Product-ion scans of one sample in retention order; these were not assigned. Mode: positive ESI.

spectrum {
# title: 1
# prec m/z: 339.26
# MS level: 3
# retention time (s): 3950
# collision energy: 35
199.0928 : 5;
213.1788 : 5;
295.2245 : 4;
321.3300 : 100
}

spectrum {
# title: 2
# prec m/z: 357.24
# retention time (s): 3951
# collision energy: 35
321.3962 : 7;
339.2472 : 100
}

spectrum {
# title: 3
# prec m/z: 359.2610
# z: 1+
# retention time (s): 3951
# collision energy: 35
165.1998 : 6;
167.1029 : 5;
179.0420 : 12;
195.0692 : 5;
197.1354 : 9;
200.9516 : 4;
212.2606 : 5;
235.2293 : 11;
239.1990 : 5;
241.2230 : 8;
255.2209 : 6;
271.1234 : 15;
285.1174 : 6;
289.1289 : 14;
293.3235 : 13;
307.3317 : 17;
311.2261 : 25;
314.6656 : 6;
324.9407 : 47;
328.7787 : 24;
341.2691 : 35;
342.3554 : 100;
343.1871 : 29
}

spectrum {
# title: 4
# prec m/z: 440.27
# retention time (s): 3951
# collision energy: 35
128.0507 : 15;
163.1390 : 31;
167.1078 : 24;
182.8938 : 11;
211.1353 : 8;
235.1076 : 18;
243.2518 : 12;
261.1045 : 40;
264.0200 : 9;
285.2474 : 8;
286.0670 : 15;
302.2010 : 15;
309.0364 : 31;
316.2680 : 23;
343.1115 : 10;
346.3175 : 38;
349.1706 : 32;
363.9160 : 36;
366.0962 : 70;
369.3729 : 32;
372.2110 : 29;
373.1241 : 30;
404.3091 : 36;
405.0364 : 12;
409.1147 : 10;
411.2198 : 9;
421.8867 : 100
}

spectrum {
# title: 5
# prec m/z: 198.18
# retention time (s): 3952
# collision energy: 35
68.9724 : 32;
72.0298 : 15;
79.0266 : 24;
81.0018 : 41;
81.9846 : 5;
83.0117 : 85;
85.9032 : 29;
93.0226 : 44;
94.8848 : 28;
97.0151 : 86;
99.9372 : 24;
107.0438 : 74;
108.8994 : 17;
110.9740 : 30;
113.9505 : 24;
121.0899 : 93;
123.9312 : 11;
125.0981 : 42;
128.0646 : 37;
135.0781 : 29;
139.1691 : 20;
142.0090 : 13;
152.0206 : 20;
153.9775 : 4;
156.9419 : 7;
163.1008 : 9;
180.0812 : 100
}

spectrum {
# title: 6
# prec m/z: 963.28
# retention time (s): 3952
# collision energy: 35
474.2718 : 13;
702.7697 : 8;
741.4706 : 25;
788.8578 : 15;
792.7186 : 9;
866.9678 : 10;
898.2020 : 13;
900.1575 : 100;
900.7594 : 30;
919.1317 : 8;
927.0446 : 69;
933.7162 : 41;
936.4772 : 36;
945.4377 : 30
}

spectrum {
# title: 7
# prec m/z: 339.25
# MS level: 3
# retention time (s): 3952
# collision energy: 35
297.2128 : 6;
303.3029 : 17;
321.2623 : 100
}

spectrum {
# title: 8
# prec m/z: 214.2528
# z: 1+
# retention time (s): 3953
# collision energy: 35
84.9053 : 60;
136.0774 : 8;
154.0568 : 5;
158.0368 : 33;
170.1823 : 7;
173.0052 : 24;
181.9679 : 6;
196.1487 : 100
}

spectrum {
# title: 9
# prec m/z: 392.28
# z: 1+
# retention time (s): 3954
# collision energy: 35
120.9801 : 8;
122.9949 : 16;
135.0483 : 6;
148.9623 : 66;
149.9751 : 53;
156.9012 : 16;
161.1784 : 8;
163.1970 : 12;
166.9628 : 14;
177.1788 : 5;
181.0635 : 10;
187.0127 : 18;
195.1353 : 12;
199.0382 : 10;
203.9506 : 6;
221.2335 : 7;
260.2625 : 26;
275.3465 : 6;
278.0641 : 6;
279.1443 : 16;
280.0112 : 69;
300.3240 : 8;
301.2387 : 10;
304.1534 : 11;
306.2096 : 11;
320.2186 : 5;
327.3312 : 5;
331.3247 : 9;
332.3422 : 16;
342.9226 : 27;
345.9529 : 7;
356.3980 : 14;
357.2820 : 18;
374.2680 : 100;
375.0910 : 31;
377.2138 : 16
}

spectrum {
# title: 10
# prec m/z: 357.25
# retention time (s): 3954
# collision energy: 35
321.3411 : 11;
339.3094 : 100
}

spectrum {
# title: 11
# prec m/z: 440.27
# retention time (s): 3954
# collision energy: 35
128.9007 : 4;
149.0511 : 19;
181.0962 : 4;
192.9464 : 11;
223.0459 : 6;
256.8396 : 7;
259.0410 : 6;
294.9491 : 27;
307.2737 : 6;
309.3269 : 13;
320.1832 : 9;
329.2405 : 9;
334.1562 : 7;
339.3875 : 6;
353.2506 : 5;
365.9006 : 8;
382.3361 : 7;
383.3922 : 5;
394.1679 : 20;
397.3842 : 6;
399.2282 : 21;
404.2843 : 5;
404.8857 : 9;
416.0728 : 8;
421.4143 : 18;
422.3575 : 100;
423.1672 : 21;
431.3443 : 9
}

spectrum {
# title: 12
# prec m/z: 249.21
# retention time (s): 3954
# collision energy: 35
101.0472 : 6;
114.8786 : 26;
172.9240 : 100;
175.0233 : 13;
193.1178 : 8;
231.0681 : 15;
232.1079 : 7
}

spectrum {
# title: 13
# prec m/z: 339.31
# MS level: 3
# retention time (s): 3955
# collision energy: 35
175.2368 : 5;
215.1609 : 5;
245.2474 : 7;
279.2693 : 4;
303.3326 : 6;
321.3244 : 100
}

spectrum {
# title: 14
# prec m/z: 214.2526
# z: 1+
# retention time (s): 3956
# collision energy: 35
85.0626 : 43;
97.0452 : 5;
117.0409 : 4;
121.1293 : 6;
139.0590 : 7;
154.0729 : 12;
157.9545 : 16;
160.9849 : 13;
168.0260 : 10;
173.1261 : 19;
196.0826 : 100;
197.1933 : 11
}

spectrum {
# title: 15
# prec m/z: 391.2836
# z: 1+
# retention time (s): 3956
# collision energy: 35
130.9015 : 8;
136.9814 : 7;
145.0748 : 7;
149.0193 : 100;
150.0453 : 37;
153.0712 : 7;
165.0252 : 21;
166.8230 : 54;
177.8404 : 8;
186.9484 : 13;
193.0296 : 7;
215.1454 : 13;
232.7432 : 6;
242.1552 : 5;
253.2003 : 6;
259.2543 : 10;
261.1931 : 29;
261.8010 : 31;
269.1840 : 8;
272.8442 : 6;
279.0296 : 51;
280.1078 : 66;
305.3004 : 6;
325.1510 : 18;
329.1735 : 10;
339.3008 : 9;
341.3403 : 16;
343.0974 : 20;
343.7599 : 11;
351.3635 : 5;
355.2542 : 29;
356.7221 : 13;
361.1471 : 37;
374.3560 : 50;
375.1547 : 52;
383.7437 : 42
}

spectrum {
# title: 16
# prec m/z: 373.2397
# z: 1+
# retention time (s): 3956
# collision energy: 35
279.2971 : 8;
281.3128 : 11;
285.1948 : 6;
311.2702 : 7;
327.2095 : 6;
355.2864 : 100;
356.2366 : 10
}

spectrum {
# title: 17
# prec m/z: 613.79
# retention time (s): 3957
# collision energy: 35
189.8288 : 24;
258.0600 : 12;
290.0323 : 28;
293.2528 : 23;
378.1784 : 17;
385.3200 : 6;
396.3188 : 32;
422.8840 : 27;
438.0869 : 41;
454.9416 : 8;
492.8467 : 23;
513.1173 : 17;
549.0891 : 17;
569.9706 : 100;
572.8504 : 11;
577.3989 : 19;
594.3537 : 17;
595.3394 : 19;
596.1544 : 56;
601.5679 : 8
}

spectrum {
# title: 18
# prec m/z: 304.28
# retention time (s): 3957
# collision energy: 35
122.0197 : 9;
169.1284 : 4;
256.2744 : 100;
262.9276 : 8;
268.9926 : 5;
287.1694 : 7
}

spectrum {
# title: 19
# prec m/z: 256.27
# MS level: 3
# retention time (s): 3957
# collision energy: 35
88.0017 : 100
}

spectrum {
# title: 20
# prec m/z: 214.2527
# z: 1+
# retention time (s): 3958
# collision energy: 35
71.0382 : 39;
81.9774 : 6;
84.9195 : 21;
134.9758 : 9;
135.9915 : 19;
141.0210 : 5;
150.8931 : 15;
154.9274 : 4;
157.9682 : 25;
161.1429 : 18;
168.9645 : 10;
172.8915 : 25;
178.2122 : 8;
179.0591 : 12;
186.1983 : 14;
196.0818 : 100;
197.0257 : 25
}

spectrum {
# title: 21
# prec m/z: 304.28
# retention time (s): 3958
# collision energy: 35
122.1274 : 6;
169.0715 : 5;
256.2600 : 100;
287.2228 : 8
}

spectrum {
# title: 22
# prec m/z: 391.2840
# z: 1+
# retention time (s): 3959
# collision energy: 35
122.9953 : 7;
129.1607 : 11;
140.9726 : 28;
149.0727 : 100;
150.0503 : 61;
151.0922 : 5;
166.9756 : 33;
167.8758 : 6;
176.9779 : 5;
182.9798 : 12;
189.0755 : 9;
191.1679 : 13;
197.2195 : 15;
203.2082 : 12;
211.2432 : 13;
213.2384 : 6;
244.7628 : 5;
260.8540 : 50;
265.1129 : 18;
279.9997 : 48;
291.2765 : 12;
292.2074 : 5;
295.1934 : 5;
297.9322 : 7;
316.2794 : 8;
319.7545 : 22;
324.8714 : 14;
328.8591 : 9;
338.4067 : 10;
343.3666 : 29;
348.1233 : 8;
348.7468 : 5;
350.3645 : 5;
351.2006 : 15;
357.0348 : 26;
369.0445 : 10
}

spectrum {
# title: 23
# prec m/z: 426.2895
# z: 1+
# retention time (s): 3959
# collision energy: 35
158.9237 : 7;
185.0477 : 11;
191.1381 : 19;
281.2404 : 47;
283.8073 : 7;
287.2398 : 14;
309.2580 : 23;
310.0209 : 7;
316.3796 : 5;
325.2524 : 11;
332.3068 : 8;
333.3823 : 10;
334.2190 : 14;
347.2731 : 5;
363.2076 : 12;
374.4203 : 11;
377.2425 : 8;
384.9722 : 12;
389.6637 : 7;
390.7576 : 14;
405.9522 : 26;
407.9499 : 100;
408.6794 : 6;
417.6794 : 7
}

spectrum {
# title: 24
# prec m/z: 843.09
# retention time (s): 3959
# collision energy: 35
479.5836 : 23;
491.0536 : 21;
524.5490 : 56;
545.4793 : 54;
651.5372 : 90;
676.5532 : 88;
801.8983 : 47;
806.9927 : 100;
815.2823 : 94
}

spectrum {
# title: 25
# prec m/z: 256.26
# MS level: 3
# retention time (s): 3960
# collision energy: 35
88.0240 : 100;
238.4448 : 5
}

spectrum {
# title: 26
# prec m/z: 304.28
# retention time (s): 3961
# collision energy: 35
122.0108 : 8;
256.2762 : 100;
286.2278 : 19;
287.0671 : 7
}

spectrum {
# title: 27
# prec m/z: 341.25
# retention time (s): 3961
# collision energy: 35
305.2595 : 5;
323.2625 : 100
}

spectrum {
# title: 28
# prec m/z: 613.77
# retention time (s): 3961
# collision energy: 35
257.1077 : 12;
278.2253 : 8;
377.0945 : 17;
447.4374 : 24;
453.0440 : 20;
461.1340 : 16;
483.0037 : 28;
514.8192 : 15;
525.6537 : 7;
546.5084 : 7;
552.7291 : 5;
553.7385 : 22;
568.0731 : 13;
574.8977 : 16;
577.0008 : 12;
595.7180 : 100;
596.3491 : 15;
604.4137 : 8
}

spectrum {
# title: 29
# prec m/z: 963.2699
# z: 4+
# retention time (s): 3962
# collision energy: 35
900.2398 : 7;
910.3108 : 4;
919.4955 : 10;
934.0926 : 17;
984.7038 : 5;
1137.2848 : 6;
1207.1675 : 16;
1861.3156 : 4;
1909.6493 : 5;
1929.6410 : 4;
1965.0593 : 5;
1965.9636 : 21;
1968.7063 : 6;
1971.9359 : 6;
1974.0944 : 7;
1984.5634 : 100;
1985.5208 : 4;
1996.3259 : 21;
1998.0720 : 43;
1999.5033 : 14
}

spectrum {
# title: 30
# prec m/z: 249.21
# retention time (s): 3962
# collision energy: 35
100.8999 : 12;
113.8670 : 12;
116.8642 : 7;
126.9830 : 4;
151.1547 : 10;
172.9709 : 100;
174.8520 : 20;
189.1557 : 9;
217.0847 : 4;
231.0925 : 26
}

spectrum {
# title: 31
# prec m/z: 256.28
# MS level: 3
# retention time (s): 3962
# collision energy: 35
88.0008 : 100
}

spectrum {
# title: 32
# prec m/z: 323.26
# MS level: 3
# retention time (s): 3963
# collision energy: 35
101.0220 : 5;
105.1189 : 7;
119.0414 : 5;
125.0549 : 9;
127.1309 : 10;
133.9828 : 11;
135.3593 : 15;
137.1652 : 6;
143.0645 : 5;
147.0579 : 12;
149.1630 : 38;
156.9908 : 22;
160.9468 : 32;
169.0893 : 30;
183.0331 : 38;
186.9208 : 9;
193.2658 : 9;
197.4175 : 27;
205.1667 : 4;
209.0984 : 14;
211.2578 : 13;
213.4047 : 10;
225.1141 : 7;
239.2868 : 10;
240.7351 : 6;
245.3570 : 22;
247.6426 : 12;
265.4662 : 5;
280.8870 : 19;
281.6479 : 5;
295.1862 : 31;
305.2531 : 100;
308.0844 : 7
}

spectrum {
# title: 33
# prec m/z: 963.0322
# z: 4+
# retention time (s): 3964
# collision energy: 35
890.7134 : 13;
900.0220 : 10;
900.6298 : 21;
905.7912 : 18;
916.5392 : 15;
919.6193 : 23;
934.1904 : 56;
1137.4893 : 76;
1151.8998 : 28;
1195.6848 : 11;
1207.3274 : 62;
1350.2316 : 11;
1866.6423 : 39;
1888.8756 : 43;
1903.4500 : 15;
1914.9679 : 46;
1922.3776 : 19;
1923.5535 : 20;
1930.5018 : 78;
1934.7096 : 11;
1935.8645 : 16;
1942.7137 : 13;
1944.8000 : 10;
1949.5155 : 11;
1950.7538 : 15;
1954.4246 : 31;
1957.1404 : 29;
1959.0134 : 14;
1961.6437 : 16;
1964.5457 : 19;
1974.0538 : 62;
1975.4366 : 10;
1978.0055 : 47;
1988.0667 : 18;
1992.4430 : 96;
1996.1018 : 100
}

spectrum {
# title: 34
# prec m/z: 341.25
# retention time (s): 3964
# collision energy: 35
305.1394 : 7;
323.3463 : 100
}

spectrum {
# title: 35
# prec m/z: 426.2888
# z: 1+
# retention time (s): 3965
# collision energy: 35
118.9808 : 4;
153.1364 : 4;
175.1846 : 4;
187.1413 : 11;
198.1853 : 4;
215.0724 : 8;
225.0611 : 10;
243.2343 : 11;
290.2982 : 13;
297.1398 : 7;
339.1239 : 9;
373.0043 : 12;
380.2483 : 18;
382.9209 : 8;
383.9374 : 5;
385.2552 : 15;
391.3210 : 14;
395.3777 : 15;
399.0903 : 5;
408.2048 : 100;
408.9311 : 6
}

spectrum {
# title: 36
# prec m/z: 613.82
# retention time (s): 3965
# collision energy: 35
255.1049 : 22;
266.1287 : 18;
301.3331 : 16;
336.7422 : 39;
356.2332 : 11;
423.3553 : 16;
427.2737 : 19;
433.1443 : 43;
455.0641 : 21;
483.5571 : 46;
523.1284 : 18;
542.6487 : 19;
558.6666 : 16;
577.3685 : 29;
595.5580 : 35;
596.2087 : 100
}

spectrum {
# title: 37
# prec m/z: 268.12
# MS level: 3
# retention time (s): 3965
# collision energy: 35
212.0622 : 100;
252.1712 : 6
}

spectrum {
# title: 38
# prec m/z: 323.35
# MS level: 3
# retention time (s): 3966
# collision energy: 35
96.9699 : 12;
106.8173 : 8;
121.2717 : 12;
139.0294 : 10;
163.0510 : 5;
167.1792 : 9;
168.9905 : 52;
171.1757 : 6;
174.9305 : 5;
178.9793 : 7;
182.9940 : 23;
184.9132 : 8;
186.9996 : 8;
197.3142 : 16;
204.9392 : 9;
211.1920 : 10;
231.2657 : 7;
235.1071 : 4;
239.1978 : 5;
245.3488 : 24;
247.5329 : 19;
249.3521 : 4;
253.3291 : 7;
265.3512 : 8;
279.4290 : 8;
281.4084 : 12;
287.3295 : 37;
295.6740 : 7;
305.2718 : 100;
306.0010 : 5;
321.1502 : 6;
323.3542 : 5
}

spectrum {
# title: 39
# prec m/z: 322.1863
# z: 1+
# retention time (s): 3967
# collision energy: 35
268.1816 : 100
}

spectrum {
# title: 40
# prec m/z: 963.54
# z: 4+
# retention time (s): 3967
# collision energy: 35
441.0406 : 24;
633.0742 : 21;
853.0447 : 29;
862.9703 : 34;
883.6870 : 34;
898.6140 : 28;
900.1412 : 22;
913.4921 : 51;
919.3777 : 31;
934.1616 : 89;
1130.7399 : 26;
1137.1139 : 66;
1137.9175 : 28;
1151.6808 : 25;
1207.3376 : 51;
1293.2158 : 41;
1890.9387 : 22;
1899.0148 : 25;
1900.9529 : 29;
1906.3971 : 25;
1928.2668 : 29;
1933.4742 : 46;
1936.4153 : 42;
1954.2712 : 28;
1958.0228 : 52;
1960.4225 : 63;
1968.7814 : 25;
1971.1744 : 27;
1974.5436 : 20;
1977.7145 : 25;
1979.3641 : 19;
1987.6398 : 38;
1989.8961 : 31;
1990.6576 : 100;
1994.1263 : 34;
1999.3351 : 45
}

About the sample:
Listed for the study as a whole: food metagenome, blank sample
Acquired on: LTQ-FT (Thermo Fisher Scientific)
Run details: food: Yogurt; organism: food metagenome
Dataset: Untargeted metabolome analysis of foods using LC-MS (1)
